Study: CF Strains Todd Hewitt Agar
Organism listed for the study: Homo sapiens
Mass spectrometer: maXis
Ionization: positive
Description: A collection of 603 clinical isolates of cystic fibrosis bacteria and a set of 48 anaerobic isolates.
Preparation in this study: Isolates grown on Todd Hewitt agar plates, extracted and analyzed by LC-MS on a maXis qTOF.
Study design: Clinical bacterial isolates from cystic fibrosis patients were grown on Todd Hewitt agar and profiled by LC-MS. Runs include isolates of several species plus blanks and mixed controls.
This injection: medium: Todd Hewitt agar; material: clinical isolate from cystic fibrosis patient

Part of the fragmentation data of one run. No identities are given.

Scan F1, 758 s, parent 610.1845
134.0197   0.248 | 147.0627   0.180 | 149.0465   0.562 | 158.9707   0.223 | 200.9582   0.240 | 221.0802   0.284 | 239.0974   0.565 | 267.0106   0.227 |
268.9745   0.178 | 281.0510   0.263 | 285.0084   0.480 | 299.0610   0.219 | 300.0621   0.217 | 355.0717   1.000 | 356.0681   0.350 | 357.0654   0.274 |
418.9951   0.278 | 420.9833   0.210

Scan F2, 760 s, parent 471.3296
90.9773   0.146 | 132.9857   0.119 | 134.0237   0.150 | 172.1165   0.104 | 176.0641   0.121 | 200.9532   0.109 | 210.0548   0.144 | 273.0764   0.127 |
301.1229   0.100 | 301.9998   0.111 | 315.1433   0.121 | 347.1042   0.117 | 402.2301   0.106 | 403.0039   0.100 | 430.2803   0.102 | 431.3159   0.131 |
469.3823   0.113 | 471.3228   1.000

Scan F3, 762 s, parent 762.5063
176.0669   0.129 | 216.9203   0.159 | 226.9507   0.194 | 242.9340   0.155 | 280.1622   0.140 | 293.2076   0.127 | 294.9454   0.227 | 362.9315   0.188 |
366.9508   0.144 | 412.2599   0.138 | 420.8858   0.341 | 422.8810   0.249 | 431.0938   0.138 | 434.9036   0.146 | 488.8704   0.260 | 759.4661   0.129 |
760.4868   0.155 | 762.5018   1.000

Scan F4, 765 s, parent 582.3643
148.1829   0.215 | 158.1630   0.242 | 177.0616   0.178 | 189.0339   0.206 | 206.8937   0.245 | 224.9360   0.166 | 226.8362   0.264 | 226.9509   1.000 |
282.2740   0.172 | 308.9541   0.175 | 309.3141   0.184 | 311.0136   0.190 | 312.0412   0.236 | 331.2474   0.172 | 362.9543   0.203 | 511.8147   0.264 |
579.6550   0.218 | 582.3642   0.429

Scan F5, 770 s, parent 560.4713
126.9426   0.459 | 139.0698   0.474 | 164.1139   0.319 | 223.8502   0.341 | 307.2041   0.319 | 357.1349   0.334 | 358.0182   0.378 | 399.2255   0.326 |
458.2839   0.341 | 479.3042   0.363 | 480.0792   0.497 | 480.3362   0.370 | 515.3164   1.000 | 515.3900   0.341 | 517.3098   0.378 | 540.9912   0.319 |
558.3752   0.356 | 558.4363   0.363

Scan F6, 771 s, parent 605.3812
144.0909   0.073 | 299.0664   0.058 | 305.1545   0.070 | 321.1738   0.114 | 359.0374   0.076 | 390.1846   0.086 | 426.1246   0.062 | 457.3087   0.055 |
536.4219   0.076 | 537.2096   0.057 | 537.3970   1.000 | 538.3950   0.320 | 539.3967   0.062 | 573.9020   0.099 | 575.4078   0.070 | 602.4805   0.086 |
603.4081   0.469 | 605.3788   0.104

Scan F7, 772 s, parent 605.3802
87.0500   0.118 | 107.0844   0.102 | 165.0571   0.139 | 339.9995   0.110 | 342.3163   0.120 | 355.0669   0.114 | 367.3301   0.114 | 422.7458   0.099 |
473.3201   0.106 | 517.4395   0.110 | 537.3947   1.000 | 538.3967   0.636 | 538.4551   0.133 | 539.3987   0.262 | 585.4941   0.099 | 585.6240   0.108 |
589.4741   0.104 | 603.4064   0.476

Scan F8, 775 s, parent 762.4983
65.9106   0.160 | 149.0190   0.143 | 158.9641   0.136 | 161.1218   0.149 | 226.9487   0.192 | 257.0404   0.143 | 288.9290   0.155 | 301.9397   0.134 |
312.0683   0.128 | 314.2141   0.138 | 327.2219   0.155 | 501.2383   0.138 | 537.3889   0.236 | 539.4637   0.170 | 717.4536   0.128 | 728.4804   0.138 |
760.4841   0.375 | 762.5032   1.000

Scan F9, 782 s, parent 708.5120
164.0083   0.045 | 439.2034   0.046 | 440.1992   0.038 | 495.2661   0.543 | 496.2685   0.169 | 497.2690   0.064 | 551.3297   0.823 | 552.3324   0.330 |
552.4194   0.035 | 553.3427   0.053 | 607.3922   1.000 | 607.4607   0.043 | 608.3959   0.300 | 608.4695   0.036 | 609.3940   0.119 | 663.4531   0.768 |
664.4602   0.346 | 665.4626   0.089

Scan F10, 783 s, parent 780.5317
87.0465   0.238 | 226.9524   0.142 | 242.9244   0.134 | 409.7486   0.128 | 427.4687   0.114 | 441.1021   0.142 | 495.2702   0.226 | 541.3474   0.132 |
551.3237   0.570 | 551.3989   0.126 | 607.3929   1.000 | 608.3895   0.280 | 609.4008   0.194 | 663.4506   0.876 | 663.5157   0.132 | 664.4586   0.370 |
665.4508   0.140 | 708.4708   0.118

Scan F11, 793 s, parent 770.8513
90.9812   0.105 | 111.0895   0.089 | 147.1110   0.089 | 151.1505   0.091 | 158.9630   0.423 | 195.0000   0.272 | 218.9231   0.109 | 226.9530   1.000 |
294.9408   0.149 | 362.9258   0.899 | 363.9319   0.088 | 363.9741   0.089 | 371.1620   0.094 | 429.8635   0.105 | 430.9095   0.292 | 442.2336   0.105 |
634.8623   0.092 | 705.4622   0.128

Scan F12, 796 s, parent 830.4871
158.9642   0.151 | 161.9279   0.180 | 226.9496   0.352 | 352.8930   0.220 | 420.8867   0.336 | 428.7460   0.172 | 506.2894   0.183 | 520.8311   0.185 |
536.9921   0.156 | 629.0961   0.169 | 694.7771   0.159 | 758.7332   0.153 | 761.4882   0.159 | 762.4983   1.000 | 763.5052   0.597 | 764.5107   0.161 |
785.8962   0.194 | 800.8687   0.156

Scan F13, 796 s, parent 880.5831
82.9521   0.117 | 96.0807   0.117 | 119.9000   0.126 | 137.1279   0.119 | 290.0409   0.117 | 308.9229   0.111 | 340.2885   0.115 | 352.8970   0.115 |
402.8627   0.142 | 419.8888   0.123 | 448.0116   0.125 | 472.9114   0.188 | 577.5168   1.000 | 578.5212   0.123 | 579.5055   0.119 | 672.4542   0.117 |
762.4952   0.144 | 796.5725   0.142
